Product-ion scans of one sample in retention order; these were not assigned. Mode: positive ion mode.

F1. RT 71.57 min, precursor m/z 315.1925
90.977 33
102.949 5
144.995 4
163.006 8
218.189 4
240.232 8
254.210 100
254.246 50
255.156 6
255.214 7
269.267 28

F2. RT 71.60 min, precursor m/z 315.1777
90.977 8
102.948 2
116.964 1
163.006 2
240.232 2
254.210 22
254.246 11
255.156 1
255.215 1
268.263 1
269.266 7
270.241 1
315.176 100

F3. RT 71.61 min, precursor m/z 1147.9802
146.982 4
553.460 26
617.511 100
618.513 12

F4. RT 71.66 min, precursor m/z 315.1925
90.977 30
102.949 6
116.963 4
144.995 5
163.006 8
240.232 8
254.210 100
254.246 51
255.156 6
255.215 8
255.251 5
268.262 4
269.267 31
270.268 4

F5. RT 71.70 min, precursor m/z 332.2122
80.948 1
98.985 3
268.263 3
269.267 8
270.270 26
271.272 3
322.902 2
332.212 100

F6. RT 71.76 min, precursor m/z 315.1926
90.977 26
102.949 7
116.964 5
144.995 6
163.006 9
240.232 7
254.210 100
254.246 54
255.157 6
255.214 6
255.249 4
268.264 5
269.267 30

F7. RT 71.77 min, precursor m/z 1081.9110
146.982 5
226.951 5
551.444 20
552.447 11
553.459 100
554.461 13

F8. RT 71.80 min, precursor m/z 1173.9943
90.977 4
146.982 6
184.074 4
226.952 4
553.457 13
643.527 100
644.529 34
645.531 8

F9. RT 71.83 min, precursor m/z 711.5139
90.977 24
120.966 10
158.964 5
164.008 10
226.952 6
311.256 6
643.526 100
644.531 15

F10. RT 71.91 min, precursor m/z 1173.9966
86.097 7
90.977 10
146.982 13
158.964 7
184.074 7
226.952 13
553.459 15
643.526 100
644.529 22

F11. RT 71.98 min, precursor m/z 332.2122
80.948 1
98.985 4
268.264 3
269.267 8
270.270 28
271.273 3
322.902 2
332.212 100

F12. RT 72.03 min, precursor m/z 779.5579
86.097 7
90.977 12
146.982 15
158.965 6
205.048 5
216.924 5
226.952 10
231.063 13
242.056 6
243.063 36
256.073 4
257.079 8
705.521 57
706.523 9
719.536 23
720.543 5
747.532 100
748.535 30
749.546 19
761.546 4
779.558 93

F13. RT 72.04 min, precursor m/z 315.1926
90.977 19
102.948 6
144.994 5
163.006 7
197.919 4
240.232 7
254.210 100
254.246 50
255.158 5
255.215 5
255.249 4
268.261 5
269.267 31
270.268 5

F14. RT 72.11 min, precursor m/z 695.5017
59.050 5
80.948 11
82.945 9
83.086 2
90.977 41
104.992 2
146.982 3
158.964 30
216.923 15
218.054 4
218.919 34
226.952 46
227.957 3
228.993 2
243.063 12
257.078 21
271.093 29
272.099 5
288.923 2
334.148 2
679.467 13
680.476 28
681.472 4
695.503 100

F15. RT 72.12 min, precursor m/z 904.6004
80.948 6
86.097 35
90.977 16
146.982 100
158.964 12
216.922 10
226.951 17
631.564 18
653.548 97
654.550 15
777.540 16

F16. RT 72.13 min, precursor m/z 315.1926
62.982 4
90.977 18
102.948 7
116.964 5
144.995 6
163.006 10
215.089 5
240.232 6
254.210 100
254.246 51
255.157 6
255.215 8
255.251 4
268.262 4
269.267 35
270.268 5

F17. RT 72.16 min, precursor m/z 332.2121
98.985 4
268.263 4
269.267 9
270.270 32
271.273 3
332.212 100

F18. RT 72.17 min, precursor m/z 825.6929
80.948 7
86.097 13
90.977 13
146.982 7
158.964 10
184.073 100
185.076 8
216.923 8
226.951 13
547.474 6
549.489 13
569.452 7
571.469 10
689.481 6
758.467 6
825.688 18

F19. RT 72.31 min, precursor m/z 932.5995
86.097 6
90.977 6
146.982 14
226.952 7
680.567 8
681.572 4
749.547 100
750.550 22

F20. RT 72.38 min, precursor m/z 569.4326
57.071 6
59.050 5
62.073 6
80.948 37
82.945 22
87.044 5
90.977 100
158.964 62
218.065 6
226.952 34
228.957 7
237.291 5
238.900 5
294.994 7
317.334 5
383.169 10
489.289 28
524.356 6

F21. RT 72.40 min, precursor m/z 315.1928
90.977 16
102.948 7
116.964 5
144.995 5
163.006 8
218.190 4
240.232 7
254.212 100
254.248 48
255.157 6
255.215 7
268.263 5
269.267 35
270.270 5

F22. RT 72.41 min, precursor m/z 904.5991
80.948 9
86.097 37
90.977 25
146.982 100
158.964 13
216.923 14
226.951 23
631.565 27
653.548 85
654.550 17
777.542 15
904.586 11

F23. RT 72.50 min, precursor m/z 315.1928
90.977 14
102.948 8
116.964 5
144.995 6
163.006 10
240.231 5
254.212 100
254.248 50
255.156 5
255.215 5
268.263 6
269.267 34
270.243 5

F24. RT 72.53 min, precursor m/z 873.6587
80.948 8
86.097 11
90.977 27
146.981 14
158.964 14
216.922 13
226.951 22
249.184 16
314.185 49
495.891 8
551.443 100
552.447 19
567.400 12
623.502 7
625.477 4
817.596 4

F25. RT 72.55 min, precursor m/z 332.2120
98.985 4
268.263 4
269.267 9
270.270 33
271.273 3
332.212 100

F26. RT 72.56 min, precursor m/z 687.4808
52.998 1
59.050 2
80.948 10
82.945 3
90.977 19
120.967 1
146.982 2
151.985 5
158.964 9
164.009 1
167.158 1
169.995 19
184.073 1
216.922 7
218.921 6
221.777 1
226.952 12
226.972 1
456.392 1
687.482 100

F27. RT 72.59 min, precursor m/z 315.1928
90.977 15
102.948 8
116.964 6
144.995 5
163.006 11
240.232 7
254.212 100
254.248 50
255.155 6
255.215 7
268.264 4
269.267 35
270.242 4
270.271 5

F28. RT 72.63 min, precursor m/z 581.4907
59.050 2
80.948 9
82.945 2
90.977 20
158.964 11
162.931 1
172.980 2
194.249 1
216.923 2
226.951 10
240.967 2
285.781 1
323.832 2
395.891 1
410.903 1
501.371 3
572.395 1
581.490 100

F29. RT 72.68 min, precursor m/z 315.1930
90.977 12
102.949 8
116.964 5
144.995 5
163.005 9
240.232 5
254.212 100
254.248 51
255.157 6
255.215 7
268.264 4
269.267 38
270.242 5

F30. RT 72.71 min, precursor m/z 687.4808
59.050 1
62.982 1
69.071 1
80.948 6
82.946 5
90.977 17
151.985 5
158.964 7
169.995 22
216.923 6
218.921 5
226.952 12
288.924 2
317.888 1
368.933 1
545.316 1
547.478 1
616.937 1
687.482 100

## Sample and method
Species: Bathymodiolus azoricus
Mass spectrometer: Q Exactive
Preparation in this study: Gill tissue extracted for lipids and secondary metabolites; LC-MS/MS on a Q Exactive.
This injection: material: gill tissue
Data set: Bathymodiolus comp
